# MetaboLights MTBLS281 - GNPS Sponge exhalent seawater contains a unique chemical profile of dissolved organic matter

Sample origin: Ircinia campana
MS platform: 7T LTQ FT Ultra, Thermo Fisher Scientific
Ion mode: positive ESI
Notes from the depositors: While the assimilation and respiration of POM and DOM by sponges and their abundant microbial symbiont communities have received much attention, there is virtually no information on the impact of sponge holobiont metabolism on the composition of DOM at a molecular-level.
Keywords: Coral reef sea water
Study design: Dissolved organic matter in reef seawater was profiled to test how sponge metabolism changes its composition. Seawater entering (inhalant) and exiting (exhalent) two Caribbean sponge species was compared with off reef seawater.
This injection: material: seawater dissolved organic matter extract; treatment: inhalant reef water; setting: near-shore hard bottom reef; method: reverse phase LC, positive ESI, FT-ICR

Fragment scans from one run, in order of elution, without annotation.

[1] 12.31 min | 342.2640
strong (>30%): 122.993 140.038 324.120 325.069
medium (5-30%): 185.070 214.086 279.228 282.147 296.093 297.081 297.999 298.927 300.221 306.168 307.022 312.114 314.188
weak (<5%): 323.233

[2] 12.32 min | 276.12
strong (>30%): 258.013
medium (5-30%): 206.058 215.209 216.101 230.071 232.169 234.159 246.094 247.981 257.269 259.045
weak (<5%): 137.074 140.047 168.084 188.125 214.088 233.225 244.091

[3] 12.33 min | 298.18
strong (>30%): 280.207
medium (5-30%): 212.048 238.140 252.192 262.110 281.059
weak (<5%): 169.974 172.071 184.095 196.037 198.170 224.239 253.090 254.178 268.091 270.129 271.270 279.164

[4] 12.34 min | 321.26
strong (>30%): 180.132 181.110 303.091 321.260
medium (5-30%): 275.197
weak (<5%): 112.123 113.138 138.068 139.134 257.230 261.120 276.234 277.347 279.162 285.076 292.995 304.142 312.295

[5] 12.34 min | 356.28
strong (>30%): 338.117 339.122
medium (5-30%): 123.121 296.106 310.079 311.061 312.181 320.148 321.089
weak (<5%): 154.081 294.140 300.236 308.065 313.252 324.008 326.194 329.050 337.304

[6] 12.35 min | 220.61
strong (>30%): 179.036 202.036 203.090
medium (5-30%): 137.012 147.048 149.854 160.074 161.156 164.126 174.050 175.045 176.040 177.021 178.042 189.924 192.077 193.037 204.062

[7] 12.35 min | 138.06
strong (>30%): 95.936 119.964
medium (5-30%): 95.068 97.024 106.141 110.076 120.877
weak (<5%): 78.917 109.033 122.868 136.167

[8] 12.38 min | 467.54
strong (>30%): 449.094 450.169
medium (5-30%): 387.173 405.223 407.179 408.063 419.220 420.985 422.213 423.246 424.131 431.107 431.947 432.529 437.322 438.157 439.196
weak (<5%): 435.125

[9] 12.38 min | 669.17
strong (>30%): 650.378 651.203
medium (5-30%): 595.260 606.370 607.224 610.123 615.258 624.490 625.244 633.160 633.934 638.210 639.088 641.595 652.042 652.599 654.150 659.500

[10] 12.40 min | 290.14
strong (>30%): 272.165 273.021
medium (5-30%): 108.950 150.988 168.995 201.007 234.163 244.103 246.101 262.133 271.083
weak (<5%): 133.042 182.981 203.118 216.106 230.111 245.069 248.151

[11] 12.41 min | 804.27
strong (>30%): 768.291 785.661 786.438
medium (5-30%): 416.291 641.564 686.031 690.828 738.449 742.120 745.336 750.086 758.310 760.434 763.852 768.942 776.136 787.289 789.273

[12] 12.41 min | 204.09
strong (>30%): 125.881 185.977
medium (5-30%): 137.880 162.100 167.938 176.128
weak (<5%): 83.980 144.057 144.833 146.927 148.115 157.981 159.896 187.062 188.985

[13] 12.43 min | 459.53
strong (>30%): 441.120 442.103
medium (5-30%): 395.196 398.452 411.095 412.970 414.254 415.154 416.343 423.172 424.111 429.204 430.150
weak (<5%): 371.348 396.398 397.269 428.366 444.255

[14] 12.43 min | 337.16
strong (>30%): 319.074
medium (5-30%): 291.191 291.985 293.125 300.958 307.200 309.243 320.088
weak (<5%): 212.983 262.903 273.146 274.735 276.152 277.244 279.079 294.089 295.098 318.383

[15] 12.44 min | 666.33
strong (>30%): 648.166
medium (5-30%): 520.892 570.200 586.130 604.546 605.368 619.236 622.265 623.310 630.189 630.962 636.292 643.825 647.222 649.226 653.417 657.425
weak (<5%): 594.530

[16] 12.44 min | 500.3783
strong (>30%): 482.193 483.171
medium (5-30%): 269.268 372.260 437.259 439.450 455.317 456.277 457.364 464.307 465.265 470.262 490.914
weak (<5%): 268.202 436.162 438.225 453.344 453.917

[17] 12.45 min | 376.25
strong (>30%): 344.287 358.229 359.216
medium (5-30%): 316.238 317.109 330.103 331.117 332.350 340.259 345.987 348.054 357.347
weak (<5%): 244.204 260.155 278.165 298.229 333.264 341.021

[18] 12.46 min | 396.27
strong (>30%): 306.230 324.230 350.218 378.062
medium (5-30%): 159.087 243.220 260.262 278.281 288.180 308.045 336.112 351.194 352.278 358.085 360.080 361.109 366.028 379.132

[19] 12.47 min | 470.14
strong (>30%): 451.249 452.252
medium (5-30%): 324.164 342.142 408.116 422.368 423.325 424.246 426.192 433.335 434.134 434.936 439.081 439.991 442.455 453.189 460.434 461.500

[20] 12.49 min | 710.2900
strong (>30%): 691.389 692.191
medium (5-30%): 582.326 583.189 630.220 648.232 655.785 657.029 665.633 666.375 674.177 675.304 680.269 693.142 701.319
weak (<5%): 520.072 584.265 617.198

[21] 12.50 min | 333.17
strong (>30%): 315.070
medium (5-30%): 205.003 230.073 269.061 287.056 288.978 297.141 302.974 305.065 314.251 316.072 333.166
weak (<5%): 250.988 259.215 271.254 275.106 277.070 290.111

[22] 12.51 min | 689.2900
strong (>30%): 670.268 671.212
medium (5-30%): 411.200 573.194 590.253 607.145 616.333 627.368 628.299 635.324 641.531 644.403 645.273 652.120 653.107 659.078 672.225 679.459

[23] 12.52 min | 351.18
strong (>30%): 333.023
medium (5-30%): 303.152 305.110 307.228 315.266 321.154 322.989 332.207 334.104
weak (<5%): 205.118 273.220 277.087 289.132 291.188 292.885 306.140 319.178 320.291

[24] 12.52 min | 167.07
strong (>30%): 124.997 139.017
medium (5-30%): 121.075 125.866 149.020
weak (<5%): 93.095 94.904 97.057 106.942 109.084 111.119 122.972 124.094 150.024

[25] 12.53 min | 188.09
strong (>30%): 170.023
medium (5-30%): 110.956 125.854 127.847 128.941 142.121 146.042 160.093 173.172
weak (<5%): 86.080 99.900 109.936 117.874 144.145 147.041 156.122 158.998 161.048

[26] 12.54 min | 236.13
strong (>30%): 162.036 190.067 192.030 218.053
medium (5-30%): 134.158 177.143 194.021 206.097 208.115 219.114
weak (<5%): 96.950 140.034 172.060 175.925 179.987 191.069 204.048 221.128

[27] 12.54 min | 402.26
strong (>30%): 356.274 358.251 384.197
medium (5-30%): 204.140 242.174 243.177 244.276 357.184 359.206 372.182 385.107
weak (<5%): 205.210 274.178 316.266 338.305 340.217 343.101 366.220

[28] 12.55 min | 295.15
strong (>30%): 277.064
medium (5-30%): 226.182 231.046 234.958 249.057 251.072 253.018 259.063 267.090 276.129 278.041
weak (<5%): 207.244 213.109 240.996 250.188 252.091 263.013 265.103

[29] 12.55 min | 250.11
strong (>30%): 222.093 232.047
medium (5-30%): 164.924 204.161 220.084 231.123
weak (<5%): 160.868 189.113 190.126 191.100 193.059 194.199 204.983 206.183 207.134 208.112 218.243 232.974

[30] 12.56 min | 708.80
strong (>30%): 690.196 691.213
medium (5-30%): 568.414 631.497 646.318 647.535 654.283 664.183 665.208 672.163 673.263 678.228 679.275 700.032
weak (<5%): 628.280 660.412 666.727 677.586

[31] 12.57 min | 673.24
strong (>30%): 654.318 655.274
medium (5-30%): 508.720 611.221 612.195 613.566 627.076 628.286 628.866 629.375 631.738 636.660 637.310 641.368 642.191 643.028 648.520 656.134

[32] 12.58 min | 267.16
strong (>30%): 249.094
medium (5-30%): 209.047 219.067 221.102 223.034 225.194 231.055 239.066 250.050
weak (<5%): 170.938 180.979 192.997 205.220 207.146 208.053 222.050 235.135 237.029

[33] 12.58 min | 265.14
strong (>30%): 247.014
medium (5-30%): 205.072 219.164 221.151 223.076 229.093 237.057
weak (<5%): 163.139 167.148 175.132 178.878 187.140 193.036 201.165 207.103 209.143 235.166 247.966

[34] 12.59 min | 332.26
strong (>30%): 166.026 288.232 314.181
medium (5-30%): 137.997 192.188 245.172 260.248 276.171 286.113 287.119 296.237 297.202 304.309 314.968
weak (<5%): 125.001 151.982 270.085 302.137

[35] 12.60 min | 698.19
strong (>30%): 679.312 680.140
medium (5-30%): 618.302 650.332 651.281 652.397 653.268 654.316 661.409 662.434 666.207 668.289 681.179 689.260
weak (<5%): 634.357 635.242 671.192 688.612

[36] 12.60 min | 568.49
strong (>30%): 550.212 551.225
medium (5-30%): 470.181 488.162 489.262 506.256 524.331 525.186 532.349 533.173 538.156 539.421 549.638 558.876 559.765
weak (<5%): 467.222 486.085 552.360

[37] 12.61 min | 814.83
strong (>30%): 796.374
medium (5-30%): 631.219 732.862 734.153 735.440 740.154 752.045 753.273 760.381 765.886 767.659 770.422 778.104 781.814 784.327 795.866 797.396 805.376

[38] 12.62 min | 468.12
strong (>30%): 340.171 449.184 450.161
medium (5-30%): 280.136 322.068 421.172 422.077 423.160 424.287 432.101 438.337 451.159
weak (<5%): 407.273 408.136 431.082 433.166 437.147 459.248

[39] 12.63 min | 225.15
strong (>30%): 206.991
medium (5-30%): 160.943 165.031 179.074 180.984 183.055 189.163 193.034 197.039
weak (<5%): 148.979 150.991 155.188 156.867 167.130 190.107 195.120 208.048 219.069

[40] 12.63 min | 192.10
strong (>30%): 149.966 163.970 174.058
medium (5-30%): 119.104 122.029 136.016 145.880 148.052 149.091 150.937 156.061 177.000
weak (<5%): 99.921 110.032 133.900 161.924 163.178 175.089

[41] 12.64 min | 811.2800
strong (>30%): 793.200
medium (5-30%): 614.239 648.472 650.118 722.055 729.073 751.366 763.233 766.740 767.543 775.134 780.274 781.007 792.179 792.690 794.030
weak (<5%): 683.246 779.265

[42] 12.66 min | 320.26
strong (>30%): 180.100
medium (5-30%): 276.268 302.100
weak (<5%): 111.934 138.113 166.048 246.083 260.094 274.117 274.991 277.199 284.255 285.315 288.001 290.269 292.188 303.143

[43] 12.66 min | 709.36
strong (>30%): 691.205
medium (5-30%): 647.197 650.230 665.174 673.119 678.323 679.292 687.623 690.372 692.359
weak (<5%): 576.120 629.300 651.231 655.211 671.371 674.148 699.706 700.648

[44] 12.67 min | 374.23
strong (>30%): 356.182
medium (5-30%): 315.073 328.222 329.152 330.189 331.137 338.147 344.282 346.225 355.298 357.125
weak (<5%): 217.173 294.277 311.201 313.228 317.008 326.026 345.269

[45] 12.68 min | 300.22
strong (>30%): 241.093 282.019
medium (5-30%): 138.997 157.143 240.037 254.070 255.158 257.076 265.088 270.142 272.071 283.081
weak (<5%): 230.124 256.080 258.134 264.158 267.925 283.991

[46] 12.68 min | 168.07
strong (>30%): 125.935 149.878
medium (5-30%): 97.923 123.938 124.981 126.980 137.960 140.053 151.078
weak (<5%): 96.027 98.998 107.999 109.060 109.924 111.931 121.923 123.072 153.068

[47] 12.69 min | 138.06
strong (>30%): 95.978 119.984
medium (5-30%): 96.948 108.951 110.110 122.934
weak (<5%): 94.060 100.034

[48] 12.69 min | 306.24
strong (>30%): 238.097 288.141 289.043 306.236
medium (5-30%): 220.204 242.143 246.046 260.148 261.165 262.055 263.031 264.124 270.083 276.256 277.067
weak (<5%): 221.071 271.223 279.183

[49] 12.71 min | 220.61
strong (>30%): 202.029 203.014
medium (5-30%): 124.063 147.047 161.051 163.032 165.125 174.120 175.126 176.062 177.001 178.113 179.203 191.084 192.069 193.084 204.015 206.023

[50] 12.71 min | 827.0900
strong (>30%): 808.291 809.233
medium (5-30%): 275.054 548.982 577.427 615.560 619.219 681.318 764.658 765.867 782.327 783.078 789.378 790.289 790.947 795.951 797.202 812.179

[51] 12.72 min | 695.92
strong (>30%): 677.193 678.200
medium (5-30%): 568.325 614.281 623.439 633.282 634.377 647.241 649.213 650.450 651.426 652.149 659.289 660.235 665.262 666.124 676.683 686.290

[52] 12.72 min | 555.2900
strong (>30%): 537.110 546.590
medium (5-30%): 493.147 495.208 507.157 510.247 511.313 518.211 519.240 519.995 525.129 527.067 536.275 538.157
weak (<5%): 373.073 473.353 509.280 545.647

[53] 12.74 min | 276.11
strong (>30%): 258.135
medium (5-30%): 110.024 162.059 216.027 230.155 231.891 233.154 234.042 248.102 257.169 259.050
weak (<5%): 190.154 214.966 218.096 228.983 243.976 247.229 254.874

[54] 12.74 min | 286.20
strong (>30%): 227.102
medium (5-30%): 139.120 254.171 268.025 269.014
weak (<5%): 143.042 159.940 208.147 209.099 218.112 226.238 238.077 240.184 241.127 241.961 258.189 259.072

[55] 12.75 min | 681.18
strong (>30%): 631.229 662.204 663.176
medium (5-30%): 535.157 536.270 601.037 607.134 608.174 618.253 621.176 635.195 636.276 637.166 644.321 645.324 648.889 650.347 664.077

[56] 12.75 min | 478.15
strong (>30%): 442.070 460.167
medium (5-30%): 226.025 432.292 433.342 434.205 441.308 447.170 459.151 461.201
weak (<5%): 215.088 233.278 395.232 418.289 443.126 448.195 450.217 468.546

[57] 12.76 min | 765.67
strong (>30%): 747.247
medium (5-30%): 664.230 668.398 685.260 705.263 721.429 729.000 729.940 734.697 748.174
weak (<5%): 344.875 544.070 601.272 676.668 686.492 691.966 711.201 725.215

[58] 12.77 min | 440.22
strong (>30%): 422.170
medium (5-30%): 294.198 312.112 422.988
weak (<5%): 185.902 252.095 359.152 366.370 377.017 380.297 394.199 395.192 396.249 404.251 405.201 410.172 421.437 431.983

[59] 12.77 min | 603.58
strong (>30%): 585.208 586.145
medium (5-30%): 504.999 515.068 522.891 541.337 543.455 544.325 545.136 557.859 559.252 560.327 567.074 567.935 573.198 574.123 575.138 594.099

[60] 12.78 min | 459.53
strong (>30%): 441.111 442.191
medium (5-30%): 343.239 381.036 395.080 400.298 413.217 414.208 415.125 416.173 423.181 423.997 428.970 430.294
weak (<5%): 397.213 428.021 431.191 443.071
